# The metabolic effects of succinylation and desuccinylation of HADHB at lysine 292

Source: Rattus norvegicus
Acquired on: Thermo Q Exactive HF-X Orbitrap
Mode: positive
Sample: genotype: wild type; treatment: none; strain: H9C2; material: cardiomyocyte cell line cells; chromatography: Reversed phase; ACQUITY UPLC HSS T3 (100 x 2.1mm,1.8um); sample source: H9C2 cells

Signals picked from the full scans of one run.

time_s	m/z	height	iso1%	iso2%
66	109.1016	5.9e6	-	-
66	197.0406	5.5e6	-	-
66	79.0217	5.2e6	-	-
66	195.0648	4.8e6	-	-
66	97.0653	3.9e6	-	-
66	100.0760	3.8e6	-	-
66	205.1432	3.7e6	-	-
66	95.0862	3.7e6	-	-
66	158.1539	3.4e6	-	-
66	99.0808	3.4e6	-	-
66	107.0857	2.8e6	-	-
66	446.1196	2.5e6	-	-
66	313.9812	1.9e6	-	-
66	143.0337	1.9e6	-	-
66	269.0736	1.8e6	-	-
66	139.0502	1.4e6	-	-
66	111.0443	1.3e6	-	-
66	447.1179	1.3e6	-	-
66	255.0002	1.2e6	-	-
66	135.1170	1.0e6	-	-
66	429.0886	1.0e6	-	-
66	115.0949	8.4e5	-	-
67	382.8659	9.4e6	-	-
67	240.9257	3.0e6	-	-
67	278.8812	3.0e6	-	-
68	240.4486	1.1e7	-	-
68	192.0326	1.0e7	-	-
68	280.1383	1.1e7	-	-
68	112.0509	1.1e7	-	-
68	156.0765	8.2e6	-	-
68	300.6465	7.6e6	-	-
68	87.0268	5.3e6	-	-
69	118.0652	1.1e7	-	-
69	450.0190	1.0e7	-	-
69	370.0516	9.8e6	-	-
69	635.1413	9.0e6	-	-
69	137.0454	9.0e6	-	-
69	686.0972	8.4e6	-	-
69	352.0553	7.4e6	-	-
69	344.1343	7.1e6	-	-
69	109.0650	6.4e6	-	-
70	226.0444	8.5e6	-	-
70	261.1443	7.2e6	-	-
70	208.0634	7.0e6	-	-
70	294.2272	5.7e6	-	-
70	220.0375	5.0e6	-	-
70	263.1969	4.9e6	-	-
70	113.0399	4.9e6	-	-
71	124.0557	1.1e7	-	-
71	87.0939	8.3e6	-	-
71	140.1428	7.5e6	-	-
71	92.1346	7.4e6	-	-
71	385.1277	7.3e6	-	-
71	193.0681	6.9e6	-	-
72	131.0533	4.2e6	-	-
73	382.8653	6.7e6	-	-
73	219.1418	4.4e6	-	-
73	183.1095	3.8e6	-	-
74	164.9298	9.4e6	-	-
74	132.4998	6.7e6	-	-
74	131.7058	6.3e6	-	-
74	277.1471	3.5e6	-	-
74	80.9484	4.8e6	-	-
74	89.0239	3.9e6	-	-
75	306.0796	7.0e6	-	-
75	85.0765	2.5e6	-	-
75	82.0656	2.2e6	-	-
76	271.0746	4.9e6	-	-
76	239.1613	3.8e6	-	-
76	258.1330	1.8e6	-	-
77	332.5627	7.0e6	-	-
77	635.1418	4.6e6	-	-
77	101.0601	4.5e6	-	-
77	664.1145	4.4e6	-	-
77	97.0653	3.9e6	-	-
77	217.0470	3.7e6	-	-
77	309.0940	3.6e6	-	-
77	240.7831	3.6e6	-	-
77	238.1478	2.9e6	-	-
77	360.1698	2.5e6	-	-
77	177.1640	1.5e6	-	-
77	613.1597	1.1e7	29	-
77	348.0688	1.0e7	-	-
77	147.1129	9.9e6	-	-
77	131.1179	7.0e6	-	-
77	76.0400	5.1e6	-	-
77	135.0025	5.1e6	-	-
77	200.7656	3.5e6	-	-
77	106.0503	2.7e6	-	-
77	85.0290	2.1e6	-	-
77	127.0756	2.1e6	-	-
77	201.0883	1.5e6	-	-
78	220.0637	4.0e6	-	-
78	286.6702	2.6e6	-	-
78	111.0806	2.6e6	-	-
78	107.0494	2.0e6	-	-
78	82.9455	1.7e6	-	-
78	96.9222	1.5e6	-	-
79	121.0650	5.4e6	-	-
79	242.1000	3.5e6	-	-
